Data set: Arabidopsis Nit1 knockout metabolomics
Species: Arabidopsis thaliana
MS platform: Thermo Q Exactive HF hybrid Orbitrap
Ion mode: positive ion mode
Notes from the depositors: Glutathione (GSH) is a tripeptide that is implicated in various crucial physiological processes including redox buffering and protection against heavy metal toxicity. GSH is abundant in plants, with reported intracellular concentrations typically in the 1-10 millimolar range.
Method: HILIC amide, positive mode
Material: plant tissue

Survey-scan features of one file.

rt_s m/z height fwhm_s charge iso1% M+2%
68 105.037 1.4e6 2 - - -
68 111.117 2.9e6 2 - - -
68 258.011 1.0e6 2 - - -
68 145.097 8.0e5 2 - - -
69 144.048 5.2e6 2 1 4 5
69 80.050 4.5e6 2 - - -
69 180.069 4.0e6 2 1 6 -
69 159.113 3.6e6 2 1 8 -
69 131.053 3.1e6 2 - - -
69 230.212 1.7e6 2 - - -
69 144.982 2.4e6 7 - - -
69 103.058 9.9e5 3 - - -
69 219.153 9.4e5 2 - - -
69 212.051 8.7e5 2 - - -
69 110.097 8.5e5 2 - - -
70 193.144 6.3e6 2 1 8 -
70 170.118 2.8e6 5 1 10 -
70 117.102 1.7e6 1 - - -
70 184.133 9.9e5 2 - - -
70 505.390 9.5e5 1 2 64 -
70 138.113 4.6e6 2 - - -
70 116.071 3.4e6 2 - - -
70 210.170 1.7e6 2 - - -
70 89.060 1.5e6 1 - - -
70 188.128 1.4e6 5 1 12 -
70 260.059 9.7e5 2 - - -
70 61.040 8.8e5 5 - - -
70 216.196 5.0e6 2 1 13 -
70 177.095 1.1e6 3 - - -
70 96.081 9.4e5 1 - - -
70 219.116 8.5e5 2 - - -
71 102.128 3.8e6 10 1 8 -
71 124.040 1.7e6 2 - - -
71 97.076 1.3e6 2 - - -
71 146.980 1.2e6 7 - - -
71 244.191 1.0e6 2 - - -
71 205.137 6.2e6 2 1 9 5
71 198.035 4.4e6 2 - - -
71 96.081 4.2e6 2 - - -
71 161.079 3.5e6 2 1 20 63
71 182.061 3.0e6 2 - - -
71 115.058 2.0e6 2 - - -
71 130.086 2.0e6 2 - - -
71 118.065 1.8e6 7 1 6 -
71 177.106 1.6e6 2 - - -
71 143.053 1.3e6 2 - - -
71 154.123 1.2e6 2 - - -
71 161.076 9.8e5 2 - - -
71 186.113 8.8e5 3 - - -
71 112.076 8.1e5 2 - - -
72 88.076 4.8e6 13 - - -
72 179.074 2.6e6 2 - - -
72 321.167 2.0e6 2 - - -
72 416.066 1.8e6 2 1 18 -
72 123.117 1.1e6 2 - - -
73 218.121 1.8e6 2 - - -
73 158.096 4.4e6 2 - - -
73 146.550 1.7e6 2 - - -
73 336.108 1.4e6 2 - - -
73 571.429 1.0e6 2 - - -
73 145.120 9.4e5 3 - - -
73 221.092 6.4e6 2 - - -
73 82.065 2.7e6 2 - - -
73 85.011 2.3e6 3 - - -
73 117.037 1.8e6 3 - - -
73 130.159 1.6e6 18 - - -
73 81.034 1.6e6 3 - - -
73 145.579 1.6e6 2 - - -
73 143.952 1.2e6 3 - - -
73 148.222 1.2e6 3 - - -
73 219.105 1.1e6 2 - - -
74 147.061 5.4e6 3 - - -
74 63.998 2.8e6 3 - - -
74 65.006 1.8e6 3 - - -
74 75.026 1.5e6 3 - - -
74 313.102 1.1e6 2 - - -
74 62.990 9.6e5 2 - - -
74 245.132 9.2e5 2 - - -
74 191.121 6.9e6 4 1 7 -
74 92.037 1.4e6 4 - - -
74 103.058 8.4e5 3 - - -
75 149.074 4.1e6 3 - - -
75 210.062 1.6e6 2 - - -
75 334.070 1.3e6 1 - - -
75 593.442 1.1e6 2 - - -
75 223.154 9.3e5 2 - - -
76 175.087 2.1e6 2 - - -
76 130.065 1.4e6 2 - - -
76 98.060 6.1e6 3 - - -
76 792.562 3.4e6 2 1 60 -
76 152.128 2.3e6 2 - - -
76 160.076 2.1e6 2 - - -
76 135.102 1.9e6 2 - - -
76 157.084 1.8e6 2 - - -
76 615.456 1.1e6 2 2 54 -
76 117.091 9.0e5 2 - - -
76 158.027 4.2e6 3 - - -
77 266.173 1.1e6 2 - - -
77 282.147 1.1e6 2 - - -
77 585.452 2.3e6 2 1 45 10
77 102.055 1.9e6 3 - - -
77 785.461 1.7e6 2 1 53 15
77 103.087 1.4e6 2 - - -
77 769.487 1.2e6 2 1 38 -
77 637.469 9.1e5 2 - - -
78 149.063 4.0e6 3 1 7 -
78 259.148 1.6e6 2 1 17 -
78 173.081 1.1e6 2 - - -
78 74.097 9.6e5 8 - - -
78 230.187 9.5e5 1 - - -
78 74.060 8.9e5 3 - - -
78 118.065 2.1e6 7 - - -
78 236.114 1.4e6 2 - - -
78 172.097 1.4e6 3 1 11 -
78 266.070 1.2e6 2 - - -
78 623.453 1.2e6 2 2 57 -
78 659.482 1.0e6 2 2 84 -
78 104.071 8.1e5 2 - - -
79 218.121 8.1e5 2 - - -
79 142.086 1.9e6 3 1 6 -
80 230.175 3.8e6 2 1 11 -
80 212.165 3.1e6 2 1 11 -
80 143.118 1.5e6 2 - - -
80 667.479 8.1e5 2 2 50 -
80 400.124 3.6e6 2 1 20 -
80 200.128 3.2e6 2 - - -
80 209.117 8.0e5 2 - - -
81 381.166 2.1e6 2 - - -
81 358.090 1.6e6 1 - - -
81 282.029 1.5e6 2 - - -
81 304.082 1.0e6 2 - - -
81 264.030 8.4e5 2 - - -
81 250.003 5.6e6 1 - - -
81 114.055 3.2e6 2 - - -
81 102.055 3.0e6 4 - - -
81 135.048 2.4e6 3 - - -
81 209.139 2.1e6 2 - - -
81 198.149 1.7e6 2 - - -
81 216.160 1.5e6 1 - - -
81 184.133 1.1e6 2 - - -
81 129.102 9.3e5 2 - - -
81 207.077 9.1e5 1 - - -
81 253.998 8.9e5 1 - - -
81 144.066 8.1e5 2 - - -
82 237.087 6.1e6 2 1 10 -
82 221.121 5.8e6 2 - - -
82 252.073 5.5e6 2 - - -
82 142.123 4.5e6 2 - - -
82 279.120 4.3e6 2 - - -
82 224.023 2.7e6 2 - - -
82 203.110 2.4e6 2 - - -
82 124.112 1.9e6 2 - - -
82 130.086 1.9e6 2 - - -
82 209.081 1.8e6 2 - - -
82 165.112 1.6e6 2 - - -
82 204.106 1.6e6 2 - - -
82 153.091 1.4e6 2 - - -
82 236.023 1.4e6 1 - - -
82 152.107 1.4e6 2 - - -
82 125.071 1.3e6 2 - - -
82 125.096 1.2e6 2 - - -
82 107.086 8.7e5 2 - - -
82 226.084 8.1e5 2 - - -
82 335.161 4.2e6 1 1 20 -
82 180.069 3.8e6 2 - - -
82 207.105 2.7e6 2 - - -
82 179.110 2.5e6 1 - - -
82 252.018 2.4e6 2 - - -
82 189.095 1.8e6 2 - - -
82 219.077 1.7e6 2 1 12 -
82 137.060 1.2e6 2 - - -
82 132.102 1.2e6 2 - - -
82 333.134 1.2e6 2 - - -
82 402.140 1.1e6 1 - - -
82 312.040 9.3e5 1 - - -
82 182.081 8.6e5 2 - - -
82 155.082 8.6e5 2 - - -
82 230.031 8.3e5 1 - - -
83 251.089 7.1e6 2 - - -
83 86.060 6.8e6 2 - - -
83 156.102 4.7e6 2 1 9 -
83 130.050 4.6e6 2 - - -
83 321.148 3.2e6 1 - - -
83 174.113 2.7e6 2 - - -
83 212.023 2.6e6 2 - - -
83 130.159 2.5e6 11 - - -
83 191.085 2.3e6 2 - - -
83 128.107 1.4e6 2 - - -
83 116.071 1.2e6 3 - - -
83 111.055 1.2e6 2 - - -
83 139.076 1.0e6 2 - - -
83 438.176 9.1e5 2 - - -
83 266.034 5.3e6 2 1 9 12
83 159.113 1.6e6 2 - - -
83 112.039 1.6e6 2 - - -
83 60.045 1.2e6 2 - - -
83 195.992 1.1e6 2 - - -
83 84.045 2.8e6 1 1 8 -
83 192.077 2.7e6 1 1 11 -
83 229.071 2.6e6 2 - - -
